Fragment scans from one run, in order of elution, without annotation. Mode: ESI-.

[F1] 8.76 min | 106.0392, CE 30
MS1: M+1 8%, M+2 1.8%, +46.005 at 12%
Abundant (above 33% of base peak) | 106.039
Less abundant (8-33%) | 64.018, 65.013, 65.997
Low abundance (below 8%) | 64.005, 79.028, 87.923

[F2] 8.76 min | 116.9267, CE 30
Abundant (above 33% of base peak) | 116.927
Less abundant (8-33%) | 73.028, 99.924
Low abundance (below 8%) | 59.012, 72.007, 74.023, 90.008, 99.007, 100.924

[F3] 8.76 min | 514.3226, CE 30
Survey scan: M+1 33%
Abundant (above 33% of base peak) | 61.987
Low abundance (below 8%) | 306.076

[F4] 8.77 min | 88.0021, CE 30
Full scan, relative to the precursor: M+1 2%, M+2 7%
Abundant (above 33% of base peak) | 59.012, 60.992, 71.012, 88.002
Less abundant (8-33%) | 80.917

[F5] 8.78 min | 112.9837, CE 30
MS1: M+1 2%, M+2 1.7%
Abundant (above 33% of base peak) | 68.994
Less abundant (8-33%) | 69.033, 71.023, 85.028
Low abundance (below 8%) | 58.028, 69.997, 72.007, 72.991, 80.972, 86.023, 96.007, 112.984

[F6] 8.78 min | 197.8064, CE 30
Abundant (above 33% of base peak) | 160.840, 162.837, 197.806
Low abundance (below 8%) | 61.987, 83.989, 103.918, 122.892, 123.900, 141.911, 155.106, 163.838, 171.066

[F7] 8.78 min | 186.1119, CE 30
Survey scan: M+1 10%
Abundant (above 33% of base peak) | 125.095, 186.112
Low abundance (below 8%) | 57.033, 59.012, 61.987, 97.064, 99.924, 121.027, 123.080, 126.099, 128.016, 133.039, 139.870, 142.085, 142.122, 157.881, 160.050, 168.101, 169.085

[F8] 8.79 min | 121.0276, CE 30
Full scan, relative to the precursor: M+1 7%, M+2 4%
Abundant (above 33% of base peak) | 121.028
Less abundant (8-33%) | 94.028
Low abundance (below 8%) | 66.033, 67.028, 93.033, 95.023, 108.020

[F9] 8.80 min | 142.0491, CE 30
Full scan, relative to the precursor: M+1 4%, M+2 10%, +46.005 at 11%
Abundant (above 33% of base peak) | 142.049
Less abundant (8-33%) | 70.982, 99.043, 99.984
Low abundance (below 8%) | 83.904, 100.039, 115.028, 115.038, 116.023

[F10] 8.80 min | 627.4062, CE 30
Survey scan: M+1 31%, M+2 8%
Abundant (above 33% of base peak) | 61.987
Low abundance (below 8%) | 627.404

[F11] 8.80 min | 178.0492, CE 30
Abundant (above 33% of base peak) | 134.059, 178.049
Less abundant (8-33%) | 134.986
Low abundance (below 8%) | 59.012, 65.997, 87.007, 90.996, 104.926, 109.039, 121.027, 132.043, 135.043, 135.053, 135.063, 136.050, 137.034, 141.866, 143.863, 150.952, 151.049, 159.877, 161.043

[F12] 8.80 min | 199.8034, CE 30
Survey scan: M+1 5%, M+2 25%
Abundant (above 33% of base peak) | 162.837, 164.834, 199.803
Low abundance (below 8%) | 58.994, 59.012, 61.986, 78.033, 84.043, 87.007, 99.007, 103.918, 110.023, 130.039, 139.074, 139.111, 143.908, 156.047, 156.100, 163.839, 165.835, 173.046, 183.101

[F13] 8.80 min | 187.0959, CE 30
Abundant (above 33% of base peak) | 125.095, 126.099, 141.866, 159.877, 187.096
Less abundant (8-33%) | 61.987, 99.924
Low abundance (below 8%) | 57.033, 59.012, 97.064, 115.919, 116.927, 121.027, 122.892, 123.079, 125.871, 133.039, 143.106, 157.862, 160.050, 161.020, 169.085

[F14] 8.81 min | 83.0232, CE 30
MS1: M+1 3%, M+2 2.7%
Abundant (above 33% of base peak) | 83.023
Low abundance (below 8%) | 66.957

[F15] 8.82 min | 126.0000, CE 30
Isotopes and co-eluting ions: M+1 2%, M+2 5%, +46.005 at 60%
Abundant (above 33% of base peak) | 56.979
Less abundant (8-33%) | 57.974, 85.039, 126.000
Low abundance (below 8%) | 58.028, 65.997, 82.028, 83.023, 83.048, 83.989, 98.035, 99.007

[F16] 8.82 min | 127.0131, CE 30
Abundant (above 33% of base peak) | 57.974, 101.005
Less abundant (8-33%) | 58.994, 74.989, 84.044, 86.005, 127.013
Low abundance (below 8%) | 73.010, 82.028, 83.048, 84.997, 85.039

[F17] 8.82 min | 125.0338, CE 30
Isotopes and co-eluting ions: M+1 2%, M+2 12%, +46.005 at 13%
Abundant (above 33% of base peak) | 56.979
Less abundant (8-33%) | 57.974, 65.997, 125.034
Low abundance (below 8%) | 55.028, 67.028, 82.028, 83.023, 83.989, 96.958, 98.023

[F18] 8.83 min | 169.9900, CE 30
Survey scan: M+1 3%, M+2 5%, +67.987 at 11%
Abundant (above 33% of base peak) | 126.000
Less abundant (8-33%) | 56.978, 57.973, 127.075
Low abundance (below 8%) | 59.012, 78.957, 98.023, 109.064, 124.889, 126.054, 126.878, 127.004, 127.111, 128.033, 169.991

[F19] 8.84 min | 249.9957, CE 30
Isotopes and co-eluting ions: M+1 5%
Abundant (above 33% of base peak) | 121.028, 165.018
Low abundance (below 8%) | 61.987, 71.026, 122.031, 135.029, 157.861, 166.021, 203.855

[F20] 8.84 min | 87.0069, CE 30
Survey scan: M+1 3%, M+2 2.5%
Abundant (above 33% of base peak) | 87.007
Low abundance (below 8%) | 59.012, 70.013

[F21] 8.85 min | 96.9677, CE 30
Abundant (above 33% of base peak) | 78.957
Less abundant (8-33%) | 96.968
Low abundance (below 8%) | 79.956

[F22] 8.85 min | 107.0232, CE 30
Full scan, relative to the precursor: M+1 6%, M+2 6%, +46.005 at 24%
Abundant (above 33% of base peak) | 65.013, 65.997
Less abundant (8-33%) | 64.005, 107.023
Low abundance (below 8%) | 67.000, 79.028, 80.000, 90.008

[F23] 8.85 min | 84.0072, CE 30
Abundant (above 33% of base peak) | 57.992, 68.955

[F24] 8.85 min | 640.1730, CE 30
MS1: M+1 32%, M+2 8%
Abundant (above 33% of base peak) | 143.044, 306.075
Less abundant (8-33%) | 128.033, 160.006, 179.045, 210.087, 254.077, 272.088, 288.065
Low abundance (below 8%) | 74.023, 86.023, 99.054, 125.033, 145.060, 146.044, 153.065, 167.044, 177.033, 185.055, 197.055, 255.113, 307.078

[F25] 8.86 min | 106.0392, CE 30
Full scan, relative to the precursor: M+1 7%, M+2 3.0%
Abundant (above 33% of base peak) | 106.039
Less abundant (8-33%) | 64.018, 65.013, 65.997
Low abundance (below 8%) | 64.005, 79.029, 87.923

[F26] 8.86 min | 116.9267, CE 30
Abundant (above 33% of base peak) | 116.927
Less abundant (8-33%) | 73.028, 99.924
Low abundance (below 8%) | 59.012, 72.007, 74.023, 74.031, 90.008, 99.007, 100.924

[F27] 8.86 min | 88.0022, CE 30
Abundant (above 33% of base peak) | 59.012, 71.012, 88.002
Less abundant (8-33%) | 60.991, 73.962

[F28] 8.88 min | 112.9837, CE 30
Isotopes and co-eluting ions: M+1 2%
Abundant (above 33% of base peak) | 68.994
Less abundant (8-33%) | 69.033, 71.023
Low abundance (below 8%) | 57.033, 58.028, 70.028, 72.007, 72.991, 85.027, 86.023, 96.007, 112.984

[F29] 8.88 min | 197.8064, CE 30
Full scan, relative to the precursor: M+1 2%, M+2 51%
Abundant (above 33% of base peak) | 162.837, 197.806
Less abundant (8-33%) | 160.840
Low abundance (below 8%) | 61.987, 103.918, 122.892, 123.900, 141.911, 153.898, 155.106, 163.838, 169.906

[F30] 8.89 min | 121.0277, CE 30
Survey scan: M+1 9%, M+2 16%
Abundant (above 33% of base peak) | 121.028
Less abundant (8-33%) | 94.028
Low abundance (below 8%) | 61.986, 65.013, 65.997, 66.033, 67.028, 79.028, 82.015, 93.033, 95.023

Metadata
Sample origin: Homo sapiens
Strain: RKO
Genotype: wild type (negative control shRNA)
Method: negative mode, HSS T3 reversed phase
Material: colorectal cancer cells
Treatment: nicotinamide 10 mM for 6 h, then pyruvate deprivation
Time: 72 h pyruvate deprivation
Study: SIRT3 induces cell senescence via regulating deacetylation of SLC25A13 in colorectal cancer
